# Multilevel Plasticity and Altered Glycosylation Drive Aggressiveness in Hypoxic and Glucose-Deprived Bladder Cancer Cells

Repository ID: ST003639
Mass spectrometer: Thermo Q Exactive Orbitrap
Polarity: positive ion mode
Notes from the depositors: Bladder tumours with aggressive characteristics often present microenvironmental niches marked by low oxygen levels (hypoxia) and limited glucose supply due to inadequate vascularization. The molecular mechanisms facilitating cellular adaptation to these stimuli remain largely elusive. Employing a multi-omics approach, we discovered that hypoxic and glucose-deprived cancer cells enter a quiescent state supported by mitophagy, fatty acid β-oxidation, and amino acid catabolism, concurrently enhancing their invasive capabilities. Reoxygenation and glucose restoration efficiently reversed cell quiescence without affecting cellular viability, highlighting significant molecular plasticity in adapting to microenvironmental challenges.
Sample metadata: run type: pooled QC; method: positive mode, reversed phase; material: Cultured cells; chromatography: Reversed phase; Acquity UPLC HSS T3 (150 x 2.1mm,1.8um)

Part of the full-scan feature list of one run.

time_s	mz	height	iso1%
719	256.2270	9.5e4	-
719	136.0335	9.1e4	-
719	581.5145	9.1e4	-
719	150.0311	5.0e4	-
719	610.5060	4.9e4	-
721	136.0123	1.8e5	-
721	587.4835	5.7e4	-
721	512.4760	5.2e4	-
721	551.4272	4.9e4	-
721	135.0135	4.7e4	-
721	365.2872	4.3e4	-
722	149.0744	5.2e4	-
722	89.0603	4.7e4	-
723	239.1488	2.6e5	-
723	574.5544	5.3e4	-
725	121.9663	5.5e4	-
725	447.3471	5.0e4	-
728	806.5668	2.0e5	-
728	601.4990	7.8e4	-
728	577.4425	7.2e4	-
728	204.1020	5.6e4	-
728	614.4990	4.6e4	-
728	525.4878	4.5e4	-
729	213.0231	5.4e4	-
729	471.4754	5.3e4	-
729	633.5040	5.3e4	-
729	159.1572	5.1e4	-
729	530.5001	4.2e4	-
730	586.5557	4.7e4	-
732	150.0433	5.6e4	-
732	149.9881	5.5e4	-
732	603.4584	5.2e4	-
732	130.1642	5.1e4	-
732	206.0998	5.0e4	-
732	174.0665	4.7e4	-
732	130.1196	4.7e4	-
732	908.2343	4.5e4	-
733	90.0919	5.2e4	-
733	242.2841	5.2e4	-
733	566.4461	4.5e4	-
733	585.5452	4.4e4	-
733	128.0818	4.1e4	-
733	124.0760	4.1e4	-
734	590.4965	1.3e5	-
734	546.5329	7.4e4	-
734	171.0993	4.7e4	-
734	588.4827	4.5e4	-
736	833.5853	9.7e4	-
736	127.1120	5.4e4	-
737	516.4270	6.7e4	-
737	484.3939	5.1e4	-
737	592.4601	4.9e4	-
737	143.1065	4.6e4	-
737	213.0231	4.3e4	-
737	130.1541	3.8e4	-
738	177.1023	5.2e4	-
738	139.9877	5.1e4	-
738	229.1993	4.3e4	-
740	578.4966	1.6e5	-
740	593.5147	8.7e4	-
740	498.5032	5.9e4	-
740	283.1750	5.4e4	-
740	164.1070	5.3e4	-
740	344.2278	4.9e4	-
740	560.5406	4.3e4	-
740	178.1590	4.0e4	-
741	571.5299	8.9e4	-
741	591.5162	7.5e4	-
741	720.5517	4.6e4	-
741	631.4882	4.5e4	-
741	174.1353	3.8e4	-
742	149.0599	5.3e4	-
742	195.0653	4.6e4	-
744	558.5268	1.4e5	-
744	112.0509	8.3e4	-
744	552.5694	5.0e4	-
744	551.4273	4.8e4	-
744	465.4286	4.5e4	-
745	136.0377	2.3e5	-
745	807.5701	1.1e5	-
745	562.5538	7.5e4	-
745	794.6001	6.8e4	-
745	84.5089	5.8e4	-
745	693.5607	5.8e4	-
745	564.5692	5.5e4	-
745	719.5400	4.3e4	-
745	134.0603	4.3e4	-
746	832.5820	1.4e5	-
746	431.3518	7.6e4	-
746	603.5160	6.1e4	-
746	251.0467	5.5e4	-
748	350.3415	1.3e5	-
748	163.1117	6.9e4	-
749	548.5413	6.5e4	-
749	186.2217	5.5e4	-
749	530.5000	4.7e4	-
750	86.0970	5.6e4	-
750	171.1380	5.0e4	-
752	161.0961	5.2e4	-
752	174.1356	4.8e4	-
752	150.0433	4.8e4	-
752	174.1892	4.8e4	-
753	175.0814	5.1e4	-
754	196.1261	4.6e4	-
756	134.0603	8.9e4	-
756	174.0888	6.0e4	-
756	512.4758	5.6e4	-
756	151.1118	5.2e4	-
756	270.3153	5.0e4	-
756	105.9541	3.9e4	-
757	803.5406	2.8e5	58
757	261.1484	2.4e5	-
757	136.0394	1.7e5	-
757	464.3732	1.6e5	-
757	397.2920	1.5e5	-
757	528.3537	1.0e5	-
757	436.3418	1.0e5	-
757	520.4371	6.2e4	-
757	130.1199	5.7e4	-
757	139.0612	5.2e4	-
757	467.4441	4.9e4	-
757	426.4091	4.9e4	-
757	174.0660	4.1e4	-
758	156.0515	1.2e5	-
758	479.4442	5.7e4	-
758	130.1642	4.9e4	-
760	498.5031	6.3e4	-
760	495.4757	5.3e4	-
760	128.0818	5.2e4	-
760	564.4829	5.0e4	-
760	549.4290	4.7e4	-
761	136.0051	2.4e5	-
761	425.3047	8.4e4	-
761	130.1541	4.6e4	-
762	388.3419	1.9e5	-
762	129.0548	6.4e4	-
762	538.4684	5.6e4	-
762	449.3972	4.8e4	-
764	85.0767	8.3e4	-
764	259.1904	5.9e4	-
764	344.2279	5.7e4	-
764	587.4836	5.0e4	-
765	908.2341	4.6e4	-
766	461.3974	4.4e4	-
768	86.0970	4.8e4	-
768	174.0918	4.7e4	-
768	175.0814	4.6e4	-
768	627.5336	3.5e4	-
769	127.0617	4.6e4	-
769	143.1065	4.2e4	-
771	492.4778	5.2e4	-
771	121.9663	4.9e4	-
771	677.5572	4.8e4	-
772	510.4884	7.3e4	-
772	500.4253	5.8e4	-
773	148.0249	4.2e4	-
773	242.2840	4.1e4	-
775	136.0375	2.8e5	-
775	136.0031	1.7e5	-
775	154.1227	5.3e4	-
776	312.3258	1.4e5	-
776	605.5150	4.5e4	-
777	136.0109	7.1e4	-
777	164.1264	4.0e4	-
779	150.0433	4.6e4	-
780	133.1014	5.1e4	-
781	136.0388	3.0e5	-
781	534.4583	6.5e4	-
781	161.0960	5.2e4	-
783	675.6746	1.4e5	-
783	170.1539	5.6e4	-
783	860.6058	5.2e4	-
783	549.4295	5.0e4	-
783	199.1301	3.9e4	-
784	603.4582	5.7e4	-
784	89.0603	5.0e4	-
784	524.5185	4.8e4	-
784	185.1145	4.8e4	-
785	129.1105	4.6e4	-
785	123.0808	4.3e4	-
787	591.5157	7.8e4	-
787	773.5861	4.7e4	-
787	600.5229	4.7e4	-
787	447.3472	4.5e4	-
787	90.0919	4.4e4	-
787	428.4249	4.1e4	-
788	562.5097	3.1e5	-
788	570.5273	2.6e5	-
788	539.5228	2.1e5	-
788	520.5106	1.1e5	-
788	534.5329	7.8e4	-
788	283.1751	5.2e4	-
788	137.1325	3.9e4	-
788	242.2840	3.8e4	-
789	500.4252	5.1e4	-
789	178.1589	4.3e4	-
791	557.5308	1.1e5	-
791	633.5035	5.1e4	-
791	174.1355	4.8e4	-
792	136.0386	2.8e5	-
792	136.0055	2.5e5	-
792	148.1120	5.3e4	-
792	576.5257	5.2e4	-
792	592.4600	4.8e4	-
792	745.5920	4.6e4	-
792	463.4125	4.3e4	-
793	730.5371	5.3e4	-
793	552.5698	4.2e4	-
795	617.4733	6.0e4	-
795	135.0134	5.4e4	-
795	189.1101	4.2e4	-
796	114.1110	1.2e5	-
796	635.5193	5.2e4	-
796	251.0467	4.9e4	-
796	603.5146	4.5e4	-
796	720.5513	4.1e4	-
797	569.5135	8.8e4	-
797	150.0433	5.0e4	-
797	121.9663	4.6e4	-
797	451.4127	4.4e4	-
797	261.1306	4.3e4	-
797	109.0844	4.2e4	-
797	344.2276	4.1e4	-
799	551.4274	5.5e4	-
799	564.5694	5.0e4	-
799	585.5454	3.6e4	-
800	136.0071	1.1e5	-
800	105.0703	4.1e4	-
801	538.1443	2.4e5	44
801	604.5116	1.6e5	-
801	256.2633	7.8e4	-
801	449.3971	4.2e4	-
803	121.0511	3.2e5	-
803	521.1175	1.2e5	-
803	177.1023	5.1e4	-
804	147.0917	8.9e4	-
804	693.5606	5.8e4	-
804	745.5915	5.6e4	-
804	139.9876	5.5e4	-
804	483.4753	5.5e4	-
804	483.4565	5.4e4	-
804	139.0611	5.3e4	-
804	457.4592	4.3e4	-
805	220.1822	5.2e4	-
807	582.5272	3.1e5	-
807	174.0905	4.9e4	-
808	172.1155	6.3e4	-
808	159.1572	5.5e4	-
808	613.5356	4.8e4	-
808	229.1992	4.4e4	-
810	86.0970	4.9e4	-
810	605.5147	4.9e4	-
811	534.4583	5.8e4	-
811	534.5021	5.0e4	-
811	213.0232	4.3e4	-
812	514.4828	9.7e4	-
812	518.4945	8.2e4	-
812	512.4756	8.0e4	-
812	812.6126	4.2e4	-
812	103.0951	3.9e4	-
814	689.4961	1.2e5	40
814	617.4733	5.6e4	-
814	554.4467	5.2e4	-
815	206.0997	6.0e4	-
815	149.9881	5.7e4	-
815	164.1071	5.2e4	-
815	451.4126	4.2e4	-
816	533.4546	2.0e5	-
816	174.0664	5.2e4	-
816	171.1380	4.5e4	-
818	136.0306	1.8e5	-
818	832.2375	1.1e5	-
818	121.9663	4.3e4	-
819	121.0651	4.9e4	-
819	344.2276	4.8e4	-
819	242.2841	4.6e4	-
820	136.0047	2.7e5	-
820	151.1119	4.7e4	-
820	130.1640	4.5e4	-
820	195.0653	3.9e4	-
822	150.0431	4.9e4	-
822	904.5875	4.5e4	-
822	143.1064	4.4e4	-
822	261.1307	4.2e4	-
823	563.4838	6.8e4	-
823	540.5255	5.9e4	-
824	188.9577	9.1e4	-
824	745.5551	6.0e4	-
824	585.5455	5.8e4	-
824	164.1264	5.5e4	-
824	137.1069	5.1e4	-
824	581.5301	4.7e4	-
824	693.5606	4.4e4	-
826	664.5267	1.0e5	-
826	510.5034	6.9e4	-
826	166.0486	4.8e4	-
826	431.3518	4.8e4	-
826	186.2218	4.5e4	-
826	551.4275	4.3e4	-
827	547.5451	8.6e4	-
827	601.4988	5.9e4	-
827	84.5085	5.4e4	-
827	560.5406	4.6e4	-
828	598.5084	2.0e5	-
828	602.4960	8.7e4	-
828	615.4556	7.2e4	-
828	745.5913	5.0e4	-
828	751.5430	4.9e4	-
830	567.5152	9.6e4	-
830	150.0433	6.3e4	-
830	130.1641	5.0e4	-
830	538.1620	4.5e4	-
830	483.4565	4.2e4	-
831	596.4926	1.8e5	-
831	500.4253	5.4e4	-
831	110.0604	5.0e4	-
831	908.2340	4.8e4	-
832	128.0818	4.2e4	-
834	630.5264	8.9e4	-
834	571.4302	7.5e4	-
834	552.4843	5.6e4	-
834	527.5161	5.4e4	-
834	532.4871	5.4e4	-
834	615.5153	5.2e4	-
834	371.3153	4.8e4	-
834	129.1104	4.2e4	-
834	566.4459	3.9e4	-
835	521.5291	1.7e5	-
835	185.1144	4.3e4	-
836	542.4473	5.0e4	-
836	89.0603	4.9e4	-
836	534.5021	4.6e4	-
836	426.4092	4.1e4	-
838	611.1833	3.2e5	-
838	616.5112	1.0e5	-
838	608.4922	7.8e4	-
838	498.5032	5.0e4	-
838	516.4560	5.0e4	-
839	136.0317	1.4e5	-
839	527.4026	9.3e4	-
839	136.0341	8.1e4	-
839	174.0919	5.2e4	-
839	172.1155	4.8e4	-
840	613.1807	1.1e5	-
840	431.3517	5.0e4	-
840	251.0468	4.9e4	-
840	597.5456	4.7e4	-
840	791.5754	4.6e4	-
842	483.4750	5.5e4	-
842	614.4978	4.2e4	-
843	574.5093	2.5e5	-
843	195.0652	3.9e4	-
844	606.5269	1.8e5	37
844	584.5429	1.5e5	-
844	793.5902	1.1e5	-
844	505.3891	7.2e4	-
844	535.5447	7.1e4	-
844	635.5192	5.5e4	-
844	420.3185	5.4e4	-
844	214.0156	4.5e4	-
846	584.4933	2.8e5	-
846	120.1022	2.5e5	-
846	109.0110	1.5e5	-
846	632.5415	6.8e4	-
846	684.5911	6.7e4	-
846	748.5243	5.5e4	-
846	586.5559	4.9e4	-
846	768.5848	4.5e4	-
846	170.1539	4.3e4	-
847	136.0373	2.3e5	-
847	702.2119	2.2e5	67
847	587.4833	4.5e4	-
847	174.1199	4.5e4	-
847	514.4409	4.2e4	-
848	612.1809	2.2e5	-
848	419.3152	1.5e5	-
848	484.3936	5.2e4	-
848	534.4581	4.9e4	-
848	481.4410	4.5e4	-
848	283.1751	4.1e4	-
850	136.0048	2.7e5	-
850	136.0395	2.5e5	-
850	150.0432	5.3e4	-
850	130.1642	4.9e4	-
850	527.5152	4.3e4	-
850	240.1805	4.2e4	-
850	470.3782	4.1e4	-
851	833.2382	9.8e4	-
851	194.0800	8.0e4	-
851	540.5264	5.7e4	-
851	148.1120	5.0e4	-
851	538.1622	4.6e4	-
851	155.1066	4.1e4	-
852	176.1351	5.8e4	-
852	560.5409	5.7e4	-
852	186.2217	5.2e4	-
852	206.0997	4.6e4	-
852	85.0847	4.4e4	-
854	552.5265	7.8e4	-
854	665.5299	4.7e4	-
